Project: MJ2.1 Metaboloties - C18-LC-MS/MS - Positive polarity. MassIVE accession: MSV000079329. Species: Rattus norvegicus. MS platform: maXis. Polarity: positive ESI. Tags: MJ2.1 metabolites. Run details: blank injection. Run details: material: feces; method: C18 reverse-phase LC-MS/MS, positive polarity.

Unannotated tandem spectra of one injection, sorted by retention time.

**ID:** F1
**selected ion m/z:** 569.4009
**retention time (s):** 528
peak_mz    Height %
=====================
117.0447   4
121.1037   4
172.1010   6
313.2902   5
329.9366   4
331.3018   7
339.2922   6
551.5212   4
552.5198   5
569.4001   100

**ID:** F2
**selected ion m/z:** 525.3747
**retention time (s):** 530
peak_mz    Height %
=====================
89.0614    5
126.0542   4
138.9886   4
189.1354   4
245.0919   4
283.2673   5
284.2650   4
332.3134   4
522.5985   6
525.3746   100

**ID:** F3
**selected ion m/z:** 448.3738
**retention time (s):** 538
peak_mz    Height %
=====================
139.0154   10
144.1023   7
146.0948   7
177.0527   7
249.1517   7
283.2860   7
288.1690   8
321.2372   7
446.2951   6
448.3756   100

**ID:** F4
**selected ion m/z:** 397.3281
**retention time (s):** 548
peak_mz    Height %
=====================
115.9648   6
176.9837   7
177.9902   6
212.1365   6
217.9969   5
234.9890   5
249.0607   6
367.0719   5
395.2588   5
397.3273   100

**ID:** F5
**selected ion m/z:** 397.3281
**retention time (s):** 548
peak_mz    Height %
=====================
116.9866   7
124.0953   9
126.9666   7
132.9945   10
160.9869   9
187.0060   7
213.0526   10
321.1980   7
379.3176   13
397.3287   100

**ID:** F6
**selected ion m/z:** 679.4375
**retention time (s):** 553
peak_mz    Height %
=====================
107.0876   10
197.0820   10
211.0933   15
311.3081   15
341.7739   11
353.2789   33
423.1906   19
492.3454   15
677.4109   12
679.4374   100

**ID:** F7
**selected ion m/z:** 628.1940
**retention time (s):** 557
peak_mz    Height %
=====================
207.0363   23
223.0627   78
225.0423   40
285.0080   40
299.0593   43
355.0694   100
356.0699   51
357.0726   31
359.0306   27
360.0248   29

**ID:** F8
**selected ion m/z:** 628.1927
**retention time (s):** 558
peak_mz    Height %
=====================
223.0640   62
225.0422   37
266.9994   26
285.0107   35
299.0619   39
355.0699   100
356.0712   40
357.0667   20
359.0283   32
371.1002   20

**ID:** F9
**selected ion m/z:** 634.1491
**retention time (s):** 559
peak_mz    Height %
=====================
226.0427   12
300.0616   11
301.0629   9
355.0669   12
356.0699   23
357.0676   19
358.0681   20
359.0658   10
375.0921   9
634.1506   100

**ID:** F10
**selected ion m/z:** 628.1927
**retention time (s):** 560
peak_mz    Height %
=====================
223.0633   55
225.0429   50
266.9991   24
281.0498   22
285.0103   46
299.0602   52
355.0685   100
356.0707   28
359.0273   24
371.0991   23

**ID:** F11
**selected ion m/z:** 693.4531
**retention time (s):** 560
peak_mz    Height %
=====================
171.1020   4
211.0953   10
227.1261   6
437.2144   9
438.2188   6
483.3639   3
505.3487   21
506.3517   4
691.4601   3
693.4528   100

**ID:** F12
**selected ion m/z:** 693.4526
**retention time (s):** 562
peak_mz    Height %
=====================
84.0892    6
97.1023    6
125.1005   6
211.0959   11
227.1301   11
437.2120   7
475.1860   6
483.3615   9
505.3460   14
693.4522   100

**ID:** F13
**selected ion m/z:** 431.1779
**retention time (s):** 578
peak_mz    Height %
=====================
179.0001   23
195.9984   10
197.0134   19
198.9902   14
214.9856   15
229.0007   15
230.0008   10
267.0911   15
293.1176   12
431.1776   100

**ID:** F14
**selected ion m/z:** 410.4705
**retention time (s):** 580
peak_mz    Height %
=====================
81.0722    6
97.1024    5
147.1204   6
172.0932   9
214.2531   11
218.1144   6
224.9916   5
240.1002   7
242.2845   9
410.4719   100

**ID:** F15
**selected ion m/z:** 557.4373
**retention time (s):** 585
peak_mz    Height %
=====================
95.0872    6
160.0355   5
184.8886   7
213.1891   5
267.2956   5
285.1866   5
345.9880   5
445.4052   4
532.0098   4
557.4373   100

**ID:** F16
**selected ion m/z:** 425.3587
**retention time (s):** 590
peak_mz    Height %
=====================
109.0989   6
128.0690   6
132.9521   6
138.1266   12
207.1680   7
215.0976   6
280.1332   6
296.0659   6
336.8191   6
425.3591   100

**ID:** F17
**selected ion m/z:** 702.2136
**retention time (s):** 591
peak_mz    Height %
=====================
223.0658   37
225.0465   18
281.0532   16
285.0107   25
299.0614   22
300.0625   15
355.0699   100
356.0695   32
359.0287   36
371.1006   23

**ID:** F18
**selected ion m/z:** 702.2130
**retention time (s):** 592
peak_mz    Height %
=====================
223.0634   40
225.0433   28
285.0102   25
299.0619   52
341.0179   26
355.0692   100
356.0703   41
357.0674   26
359.0281   43
371.1013   26

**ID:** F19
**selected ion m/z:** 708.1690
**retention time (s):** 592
peak_mz    Height %
=====================
223.0601   11
225.0587   8
285.0121   7
355.0696   11
357.0665   16
358.0690   9
360.0282   7
361.0274   9
362.0285   7
708.1689   100

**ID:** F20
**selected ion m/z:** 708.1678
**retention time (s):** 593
peak_mz    Height %
=====================
223.0654   17
225.0607   13
227.0428   17
285.0075   13
300.0636   19
301.0628   19
356.0735   18
357.0694   20
361.0312   21
708.1678   100

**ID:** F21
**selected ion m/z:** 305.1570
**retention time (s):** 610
peak_mz    Height %
=====================
109.0428   11
153.0264   8
180.9707   7
196.0828   8
237.1089   7
238.1387   7
263.1285   7
289.0066   9
303.1379   10
305.1572   100

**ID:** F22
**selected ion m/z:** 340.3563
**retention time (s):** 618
peak_mz    Height %
=====================
80.9504    10
99.0477    12
107.0884   10
114.0952   9
116.1087   10
158.1497   10
225.0452   9
254.0999   10
325.1008   10
340.3570   100

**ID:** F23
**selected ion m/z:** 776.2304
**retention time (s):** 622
peak_mz    Height %
=====================
223.0639   29
281.0509   22
285.0093   25
299.0621   54
341.0197   20
355.0689   100
356.0705   35
359.0274   33
371.0996   36
429.0867   23

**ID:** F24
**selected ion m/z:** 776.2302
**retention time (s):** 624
peak_mz    Height %
=====================
223.0638   61
281.0513   23
285.0093   26
299.0618   62
355.0703   100
356.0683   54
357.0674   30
359.0276   56
371.1001   39
429.0895   36

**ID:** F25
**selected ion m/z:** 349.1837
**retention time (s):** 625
peak_mz    Height %
=====================
108.0816   12
149.1068   14
170.9812   11
183.8438   13
190.9030   10
204.0889   11
232.8301   10
268.9818   11
347.1620   23
349.1820   100

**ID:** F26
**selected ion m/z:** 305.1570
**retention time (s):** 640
peak_mz    Height %
=====================
93.0681    8
124.0399   8
146.1044   9
170.0984   8
177.1282   7
246.1168   7
260.9239   7
271.9769   9
303.1327   9
305.1574   100

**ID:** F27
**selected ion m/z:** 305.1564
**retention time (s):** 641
peak_mz    Height %
=====================
89.9322    10
107.0609   9
124.0908   10
147.1130   8
197.0583   8
222.0606   11
235.9041   10
239.0998   8
303.1414   21
305.1559   100

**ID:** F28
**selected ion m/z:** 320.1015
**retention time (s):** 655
peak_mz    Height %
=====================
145.0946   17
146.0974   16
170.0624   18
174.1258   17
176.1433   52
191.1341   18
252.1152   100
253.1166   25
254.1097   19
261.1363   15
